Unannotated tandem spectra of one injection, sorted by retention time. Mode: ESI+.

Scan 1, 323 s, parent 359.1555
strong (>30%): 149.0604 163.0760
medium (5-30%): 105.0340 129.0561 150.0604 165.0782
weak (<5%): 213.1842 89.0405 319.1858 192.1078

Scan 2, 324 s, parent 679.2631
strong (>30%): 365.1357 337.1076
medium (5-30%): 338.1128 366.1378 243.8970 227.1237 339.1009 175.1134 336.2148 180.1078

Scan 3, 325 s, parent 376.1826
strong (>30%): 149.0601
medium (5-30%): 150.0615 105.0331 359.1616
weak (<5%): 303.1632 335.1402 127.0391 195.1365 250.0771 97.0412

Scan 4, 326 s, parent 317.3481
strong (>30%): 149.0608
medium (5-30%): 150.0620 105.0350 106.0863 281.2474 147.1145 181.1578 245.2245
weak (<5%): 97.1019 172.0175

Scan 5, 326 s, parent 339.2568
strong (>30%): 337.1048
weak (<5%): 337.2311 337.2035 107.0457 337.1596 169.0500 188.0566 260.1653 153.1300 230.0999

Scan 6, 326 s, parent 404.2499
strong (>30%): 237.1474 191.1067 107.0497
medium (5-30%): 135.0792 238.1512 192.1100 173.0926 103.0823 213.0819 137.0901

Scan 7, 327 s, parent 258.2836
strong (>30%): 240.2664 163.0733 103.0782 105.0341 256.2571 167.0665 226.1283 143.1402 203.1777 109.0980

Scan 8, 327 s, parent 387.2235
strong (>30%): 191.1067 237.1478
medium (5-30%): 173.0971 282.2753 135.0804 192.1110 254.2506 117.0687 255.2482 371.2825

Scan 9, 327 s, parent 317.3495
strong (>30%): 149.0602 105.0363
medium (5-30%): 150.0658 197.0859 177.0895 263.2316 263.2658 292.1736 155.1392 255.2122

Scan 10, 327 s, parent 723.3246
strong (>30%): 337.1035 338.1077
medium (5-30%): 409.2014 645.3151 345.2066 703.4155 183.1138 103.0197 187.1552 332.1696

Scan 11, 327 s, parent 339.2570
strong (>30%): 337.1048
medium (5-30%): 247.1215
weak (<5%): 253.1107 339.2527 241.2186 337.2618 195.0926 286.0651 230.1009 238.0916

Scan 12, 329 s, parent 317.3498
strong (>30%): 149.0603
medium (5-30%): 105.0338 150.0609 245.2277 299.2070 130.9704 151.0737 158.1000 149.0903 163.1468

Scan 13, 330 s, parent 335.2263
strong (>30%): 149.0614 105.0346 106.0391 150.0639 333.2029 183.0144 131.0819 160.1314 161.0611 207.0244

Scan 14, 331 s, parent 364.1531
strong (>30%): 348.2500 151.1022 341.1336 195.9601 154.0862 149.0952 360.1393 116.0028 135.0794 243.1001

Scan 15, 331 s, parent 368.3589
strong (>30%): 366.1457 155.0031 111.0462 120.1047 210.1139 268.2571 351.3089 147.1161 188.1140 309.1676

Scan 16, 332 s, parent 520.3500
strong (>30%): 184.0731
medium (5-30%): 125.0025 163.0750 195.1010 193.0901 499.0069 517.3864 307.1189 327.1953 235.0338

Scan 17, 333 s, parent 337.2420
strong (>30%): 282.2446 335.2232 126.0886 279.1915 139.0759 155.1491 151.0998 189.1671 332.0248 219.2073

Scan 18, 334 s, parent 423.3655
strong (>30%): 320.2935
medium (5-30%): 321.2977 159.0840 105.0720 193.1288 382.1371 100.0887 121.0631 263.0886 264.9169

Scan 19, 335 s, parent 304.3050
strong (>30%): 304.3013
medium (5-30%): 212.2365 113.0604
weak (<5%): 163.1468 189.1270 191.1089 213.2436 216.1041 259.2075 137.0087

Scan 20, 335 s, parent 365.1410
strong (>30%): 365.1361
medium (5-30%): 363.1589
weak (<5%): 113.1300 286.6944 209.1144 215.0299 96.9962 274.1735 308.1128 346.1260

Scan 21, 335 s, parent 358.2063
strong (>30%): 191.1077 163.0771 161.0957
medium (5-30%): 358.2057 105.0332 356.3525 107.0519 147.0775 164.0786 311.1687

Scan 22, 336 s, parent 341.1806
strong (>30%): 191.1071 133.0648 192.1081 325.1422 173.0959
medium (5-30%): 163.0753 135.0807 161.0958 107.0510 326.1415

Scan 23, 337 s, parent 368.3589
strong (>30%): 366.1353 308.2871 112.1256 113.0961 366.2289
medium (5-30%): 216.1332 161.1013 313.1302 121.0958 199.1707

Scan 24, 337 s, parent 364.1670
strong (>30%): 99.0511 153.0882 99.0768 106.0401 361.2114 243.0983 163.0731 210.1512 328.2137 123.0111

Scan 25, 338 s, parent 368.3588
strong (>30%): 366.1400 135.0425 102.0922
medium (5-30%): 118.0848 129.0233 325.2850 346.2481 120.1069 153.1252 145.0184

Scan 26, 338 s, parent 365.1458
strong (>30%): 363.1561 326.0097 347.2699 291.2060 295.2402 305.0112 277.1045 279.1935 105.0374 217.0814

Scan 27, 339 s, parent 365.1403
strong (>30%): 365.1352
medium (5-30%): 243.0982 363.1579 343.1733
weak (<5%): 123.0046 163.1443 193.1564 274.1537 142.9762 327.1703

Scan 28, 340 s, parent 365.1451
strong (>30%): 363.1628 244.1082 105.0740 232.1078 329.2644 115.0156 181.0803 243.0930 297.0603 350.2439

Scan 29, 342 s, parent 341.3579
strong (>30%): 296.2916 105.0336 163.0778 339.1131
medium (5-30%): 297.2913 90.0376 241.1939 271.0941 299.2229 315.3082

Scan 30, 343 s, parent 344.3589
strong (>30%): 163.0748 342.3542 105.0356
medium (5-30%): 164.0784 296.2940 297.2938 115.0850 163.1037 273.1310 179.1008

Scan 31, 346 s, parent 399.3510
strong (>30%): 296.2952
medium (5-30%): 297.2977 399.3565 298.2989

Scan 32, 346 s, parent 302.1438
strong (>30%): 163.0760 105.0343
medium (5-30%): 164.0801 234.1053 285.0609 207.2106 213.1160
weak (<5%): 283.2779 106.0359

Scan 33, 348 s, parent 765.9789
strong (>30%): 765.9705 227.2000
medium (5-30%): 763.4885 763.9958 228.2073 757.9556 405.1651 755.4804 754.9728 762.4819

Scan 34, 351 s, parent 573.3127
strong (>30%): 313.2729 314.2752
medium (5-30%): 555.2916 227.1976 261.1113 537.2820 155.0090 539.2932 485.8294 163.1164

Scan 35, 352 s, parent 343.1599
strong (>30%): 163.0754 105.0335
medium (5-30%): 164.0783 341.2429 341.3507 106.0395 324.2494 197.1976 91.0553 249.2258

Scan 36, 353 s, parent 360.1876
strong (>30%): 163.0753
medium (5-30%): 105.0341 164.0784
weak (<5%): 106.0374 358.2629 216.1386

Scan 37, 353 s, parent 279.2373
strong (>30%): 95.0855 209.1514 109.1011 173.1319 123.1181 121.1019 137.1332 163.1485 261.2205 223.1716

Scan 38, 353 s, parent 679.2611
strong (>30%): 337.1050 365.1347
medium (5-30%): 338.1053 677.3361 335.1940 364.2405 366.1389 205.1264 336.1880 229.2060

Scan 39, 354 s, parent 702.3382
strong (>30%): 365.1361
medium (5-30%): 163.0758 105.0339 343.1554 164.0794 344.1568

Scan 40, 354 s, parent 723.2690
strong (>30%): 381.1091 382.1140
medium (5-30%): 385.2685 383.1110 351.1334 684.4933 366.2200 367.2213 719.3745 163.0781

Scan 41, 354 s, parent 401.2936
strong (>30%): 296.2990 293.2211 295.0931 253.0190 120.1024 150.0482 283.2636 335.0928 365.2353 284.2613

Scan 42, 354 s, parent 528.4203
strong (>30%): 528.4129 511.3823 177.1123
medium (5-30%): 362.1257 512.3900 229.2175 185.1902 221.1380 133.0845 371.2259

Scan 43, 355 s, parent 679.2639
strong (>30%): 337.1041 365.1347
medium (5-30%): 338.1081 366.1407 335.2195 399.2498 422.7414 337.1846 336.1492 207.1302

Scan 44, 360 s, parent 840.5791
strong (>30%): 840.5694
medium (5-30%): 233.1944 277.1971 173.0909 239.1358 141.0878 147.0798 486.2107 363.2510 542.3909

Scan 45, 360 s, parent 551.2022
strong (>30%): 149.0592
medium (5-30%): 193.0845 105.0351 331.1994 549.3351 549.3677 547.7892 143.0975 177.1081 354.0642

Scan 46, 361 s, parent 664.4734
strong (>30%): 365.1372 366.1364 648.4315 647.4272
medium (5-30%): 535.3068 367.1377 223.1308 233.1907 362.1303 148.9932

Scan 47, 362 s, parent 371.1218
strong (>30%): 163.0754 105.0339
medium (5-30%): 309.0975 164.0827 283.2602 369.1136 235.0036 253.0191 311.0555 106.0393

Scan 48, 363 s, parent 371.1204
strong (>30%): 163.0762 105.0346
medium (5-30%): 309.0973 106.0384 368.3547 311.0934 192.0170 237.0115 283.2665 313.0587

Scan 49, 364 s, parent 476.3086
strong (>30%): 191.1066
medium (5-30%): 309.2044 135.0808 253.1423 192.1104 107.0492 235.1302 323.1681 310.2215 173.0966

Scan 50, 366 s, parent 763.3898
strong (>30%): 421.2332
medium (5-30%): 365.1373 422.2351 321.1465 221.0551
weak (<5%): 146.9820 163.0753 418.0809 436.0950 423.2412

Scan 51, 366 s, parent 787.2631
strong (>30%): 462.1076 444.0971 463.1146
medium (5-30%): 105.0336 365.1363 445.0946 163.0771 399.1127 381.1039 448.0780

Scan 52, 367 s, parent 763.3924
strong (>30%): 421.2332
medium (5-30%): 422.2362 365.1360
weak (<5%): 221.0547 423.2380 321.1450 146.9817 366.1389

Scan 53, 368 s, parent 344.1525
strong (>30%): 163.0760 105.0341
medium (5-30%): 164.0790
weak (<5%): 106.0372

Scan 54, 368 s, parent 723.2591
strong (>30%): 381.1111
medium (5-30%): 721.4067 365.1329 382.1145 383.1158 243.1648 291.7116 367.1263 495.2789 192.0279

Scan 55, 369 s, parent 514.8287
strong (>30%): 227.2002 512.3441 512.8444
medium (5-30%): 503.8315 228.2045 504.3299 506.3040 506.8105 133.0870 229.2142

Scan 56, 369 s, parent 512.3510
strong (>30%): 227.2000 503.8322
medium (5-30%): 506.3036 504.3322 228.2055 506.8072 133.0871 510.3085 442.9249 509.3209

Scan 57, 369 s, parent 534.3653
strong (>30%): 227.2015
medium (5-30%): 525.8430 526.3423 528.3224 531.3649 478.1474 228.2058 155.0699 272.1657 316.1844

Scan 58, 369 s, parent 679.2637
strong (>30%): 365.1350 337.1031
medium (5-30%): 366.1402 338.1099 345.9595 677.4227 227.2000 164.0826 330.1690 495.7767

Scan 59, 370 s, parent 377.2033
strong (>30%): 297.2410
medium (5-30%): 298.2431 257.1438
weak (<5%): 135.1164 159.1116 358.2741 161.0611 330.1473 335.2568 355.2137

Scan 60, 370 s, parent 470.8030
strong (>30%): 227.1993 462.2760
medium (5-30%): 462.7878 463.2838 95.0880 229.2029 366.2241 459.8015 96.0722 365.2355

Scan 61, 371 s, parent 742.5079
strong (>30%): 227.2010
medium (5-30%): 725.4721 228.2039 726.4743 400.1801 547.2723 349.1902 727.4691 739.3339 275.2609

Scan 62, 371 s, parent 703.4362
strong (>30%): 365.1353
medium (5-30%): 163.0747 343.1533 227.1968 105.0348 228.1959 337.1013 683.4479 700.4807 699.4612

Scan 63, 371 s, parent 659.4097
strong (>30%): 365.1383 657.3794 286.2569
medium (5-30%): 434.1694 94.0736 300.1798 480.6853 355.1912 320.2643 351.0958

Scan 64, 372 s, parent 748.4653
strong (>30%): 343.2249 229.2032 121.0609 223.1040 158.1125 599.3034 365.1376 216.0661 269.1370 410.3619

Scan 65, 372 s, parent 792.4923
strong (>30%): 365.1329 199.1259 744.6954 455.3203 125.0993 642.4705 749.3251 273.1637 181.0375 229.1400

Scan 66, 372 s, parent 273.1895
strong (>30%): 255.1744 256.1777 197.1300 225.1301 157.1034 116.0584 95.0874 235.2030 109.1050 133.1093

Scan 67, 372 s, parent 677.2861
strong (>30%): 365.1346 366.1388
medium (5-30%): 337.1035 378.1946 141.0949 646.0078 338.1095 367.1485 674.9408 107.0827

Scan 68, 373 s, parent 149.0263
strong (>30%): 149.0248
medium (5-30%): 121.0276 105.0345 130.0072
weak (<5%): 106.0381

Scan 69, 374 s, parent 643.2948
strong (>30%): 365.1360 366.1374
medium (5-30%): 641.4084 628.4844 363.2471 627.4511 177.1159 195.1092 459.2854 134.0922

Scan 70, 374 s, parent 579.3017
strong (>30%): 301.1408
medium (5-30%): 302.1420 579.3086 319.1994 577.3365 133.0863 337.2082 576.3245 200.1258 355.2132

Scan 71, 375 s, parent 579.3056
strong (>30%): 301.1410 302.1454
medium (5-30%): 255.2393 577.3400 107.0861 437.2776 206.1243 211.1988 227.0471 440.2135

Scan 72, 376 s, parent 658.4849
strong (>30%): 227.2008 641.4432
medium (5-30%): 228.2036 642.4570 133.0862 155.0724 383.2017 229.2040 381.1092
weak (<5%): 301.1424

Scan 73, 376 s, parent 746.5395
strong (>30%): 227.2007
medium (5-30%): 228.2005 117.0737 744.5624 730.4981 223.0032 729.5071 189.0422 215.0708 505.1726

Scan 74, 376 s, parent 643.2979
strong (>30%): 365.1370 227.2011 366.1384
medium (5-30%): 359.2806 255.2327 640.3911 381.1208 177.1132 609.4207 102.0695

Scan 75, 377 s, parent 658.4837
strong (>30%): 227.2005 641.4453
medium (5-30%): 228.2026 642.4489 656.4971 133.0880 255.2305 134.0900 643.4520 639.4880

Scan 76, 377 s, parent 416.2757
strong (>30%): 319.2841 320.2888
medium (5-30%): 151.0976 257.2502 152.0949 169.1942 107.0910 141.1166 371.2941
weak (<5%): 173.0909

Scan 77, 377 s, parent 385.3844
strong (>30%): 385.3790 324.3253
medium (5-30%): 325.3287 383.2062
weak (<5%): 215.1640 383.3987 198.9296 278.7883 262.7758 264.7454

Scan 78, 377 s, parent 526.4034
strong (>30%): 227.2006
medium (5-30%): 509.3686 526.3986 228.2043 510.3687 133.0904
weak (<5%): 95.0867 359.2716 455.2525 487.3029

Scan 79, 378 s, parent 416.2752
strong (>30%): 319.2838
medium (5-30%): 151.0960 320.2855 133.0826 336.3084 152.0985 414.2615 399.2837 258.2224 186.1232

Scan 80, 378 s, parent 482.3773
strong (>30%): 227.2005
medium (5-30%): 465.3407 228.2052
weak (<5%): 229.2212 466.3488 330.7472 277.0151 443.2078 279.1734 226.9003

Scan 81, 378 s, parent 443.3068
strong (>30%): 419.1771 205.0183 441.2528 316.1738 149.0587 195.1265 179.9557 355.2885 163.1468 239.0282

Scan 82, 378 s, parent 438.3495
strong (>30%): 227.2007
medium (5-30%): 228.2032 341.2659 421.3177 421.2236 422.2306 357.2466 422.3215 103.0419 173.0778

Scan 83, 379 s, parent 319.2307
strong (>30%): 317.2082 211.2074 183.0681 206.9271 297.1905 301.1036
medium (5-30%): 252.9084 256.1595 193.0348 133.0832

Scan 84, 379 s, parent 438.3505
strong (>30%): 227.1994
medium (5-30%): 228.2037 421.3183 310.1627 395.3267 102.0695 338.0218 199.1287 341.1579 141.1140

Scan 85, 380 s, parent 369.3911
strong (>30%): 324.3262
medium (5-30%): 325.3286 327.1997 95.0840 242.1736
weak (<5%): 189.0612 105.0393 135.1163 323.2727 133.1017

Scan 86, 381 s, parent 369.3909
strong (>30%): 324.3265
medium (5-30%): 325.3333 367.1498 106.0878 327.1987 262.7563 128.8945 183.1354 350.1544 367.2962

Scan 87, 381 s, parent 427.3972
strong (>30%): 324.3267
medium (5-30%): 325.3324
weak (<5%): 326.3302 327.3319 355.1461 237.1415 296.2555 327.1916 381.2124 338.0473

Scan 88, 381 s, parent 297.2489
strong (>30%): 183.1393 251.2381
medium (5-30%): 169.1589 279.2304 233.2270 107.0848 184.1436 141.1296 252.2395 243.2095

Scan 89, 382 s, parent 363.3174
strong (>30%): 163.0743 164.0777 105.0329 111.1153 195.1235 106.0340 133.0834 257.2457 142.9690 165.0849

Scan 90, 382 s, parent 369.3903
strong (>30%): 324.3271
medium (5-30%): 367.3547 227.1248 325.3185 115.0901 305.9805 106.0893 152.0617 195.1037 355.1123

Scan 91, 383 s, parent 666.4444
strong (>30%): 184.0733
medium (5-30%): 255.2310 369.1648 125.0002 185.0790 662.4473 371.1711 369.2278 499.7838 575.2763

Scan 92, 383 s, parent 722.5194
strong (>30%): 705.4765 379.1530 365.1353 706.4922 135.0792 121.0651 195.1479 132.0578 370.0152
medium (5-30%): 421.1483

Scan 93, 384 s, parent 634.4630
strong (>30%): 617.4251 337.1054 618.4252 247.2057 338.1033 340.1523 291.2356 385.2795 365.1298
medium (5-30%): 272.2049

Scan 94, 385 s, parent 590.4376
strong (>30%): 573.3990 574.4023 447.2634 177.1158
medium (5-30%): 133.0846 221.1422 292.2278 107.0477 575.4068 105.0719

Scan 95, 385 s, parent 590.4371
strong (>30%): 573.3998 574.4039
medium (5-30%): 209.1151 315.1778 133.0880 221.1389 447.2538 177.1126 291.2339 403.2364

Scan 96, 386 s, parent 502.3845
strong (>30%): 407.3395 485.3492 486.3490 424.3612 408.3454 359.2080
medium (5-30%): 121.0656 291.2300 133.0930 221.1366

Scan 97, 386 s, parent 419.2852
strong (>30%): 105.0361 163.0754 417.2899 273.1572 210.1139 284.2959
medium (5-30%): 143.0714 146.0954 299.2712 149.0515

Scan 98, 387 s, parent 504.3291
strong (>30%): 407.3383 424.3639 485.3470
medium (5-30%): 408.3419 359.2074 502.3755 486.3501 425.3657 177.1124 409.3423

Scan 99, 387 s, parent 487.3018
strong (>30%): 407.3383
medium (5-30%): 408.3386 239.1499 177.1118 133.0886 144.0791 301.2744 467.3367 257.2451 359.2112

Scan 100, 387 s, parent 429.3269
strong (>30%): 324.3234 311.2979 371.2675
medium (5-30%): 178.1150 419.7182 175.1504 177.1138 253.2027 391.2739 263.1660

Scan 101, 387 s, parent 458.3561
strong (>30%): 315.1800 441.3212
medium (5-30%): 442.3241 316.1839 209.1174 133.0836 291.2339 222.1579 443.3270 455.3179

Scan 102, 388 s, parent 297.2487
strong (>30%): 233.2255 135.1169 261.2202 167.1426 121.1003 234.2274 279.2336 149.1334
medium (5-30%): 123.1174 109.1018

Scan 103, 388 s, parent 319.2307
strong (>30%): 127.1535 177.1611 293.0274 239.1421 216.9438 317.7137 280.0546 299.1303 317.3277

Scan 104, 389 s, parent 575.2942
strong (>30%): 163.0751 495.3351 455.3266 573.3961 149.0601 193.0879 471.3391 365.1320 572.4610
medium (5-30%): 355.8548

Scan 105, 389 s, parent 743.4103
strong (>30%): 483.3687
medium (5-30%): 484.3690 125.0967 133.0851 97.1020 485.3796 108.0912 310.3328 313.2721 125.1341

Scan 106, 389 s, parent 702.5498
strong (>30%): 700.5208 685.5100 133.0882 265.1647 686.5079 161.1174 365.1411 699.4459 661.3844 275.9045

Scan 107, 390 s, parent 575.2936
strong (>30%): 455.3338 142.9397 471.3303 239.0898 195.0669 456.3353 573.3975
medium (5-30%): 472.3256 407.2768 149.0589

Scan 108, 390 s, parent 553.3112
strong (>30%): 473.3445 474.3498
medium (5-30%): 475.3523
weak (<5%): 551.3442 450.2817 177.1096 371.2254 183.0197 454.3709

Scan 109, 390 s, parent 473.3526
strong (>30%): 133.0875 177.1130 464.8152 221.1381 464.3175 322.2264 340.7174 373.2110 374.2305 254.1487

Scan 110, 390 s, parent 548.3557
strong (>30%): 451.3638 468.3882 452.3656
medium (5-30%): 469.3898 470.3954 529.3729 177.1121 546.3971 473.3436 545.3420

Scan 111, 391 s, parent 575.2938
strong (>30%): 163.0777 105.0325 455.3455 142.9380 363.2470 177.1136 496.3895 321.2277 573.4011 221.1128

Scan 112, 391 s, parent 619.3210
strong (>30%): 499.3588
medium (5-30%): 239.0901 500.3680 243.1150 515.3523 287.1444 195.0641 617.1738 265.1029 617.4276

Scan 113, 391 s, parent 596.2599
strong (>30%): 517.3695 518.3741 163.0763
medium (5-30%): 149.0597 105.0341 193.0862 496.3933 221.1165 341.1015 519.3776

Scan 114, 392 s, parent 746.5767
strong (>30%): 746.5657
medium (5-30%): 729.5349 133.0870 309.1953 371.2211 271.2719 744.5773 483.3657 740.6531 322.9118

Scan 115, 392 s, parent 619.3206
strong (>30%): 499.3611 239.0882
medium (5-30%): 599.4625 500.3643 501.3680 616.4888 287.1464 142.9397 265.1047 515.3555

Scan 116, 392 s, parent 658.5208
strong (>30%): 658.5128 641.4836
medium (5-30%): 561.3973 642.4865 365.1317 459.2887 482.3848 517.3696 315.2975 245.1468

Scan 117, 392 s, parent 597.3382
strong (>30%): 517.3702
medium (5-30%): 518.3735 133.0851 117.0909 519.3772 163.0764 177.1143
weak (<5%): 105.0372 193.0833 149.0602

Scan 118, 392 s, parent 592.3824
strong (>30%): 512.4159 495.3909
medium (5-30%): 517.3702 513.4197 257.2500 590.4134 163.0782 177.1139 301.2704 199.1400

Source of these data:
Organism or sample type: Homo sapiens
Acquired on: maXis
Material: skin swab
Title: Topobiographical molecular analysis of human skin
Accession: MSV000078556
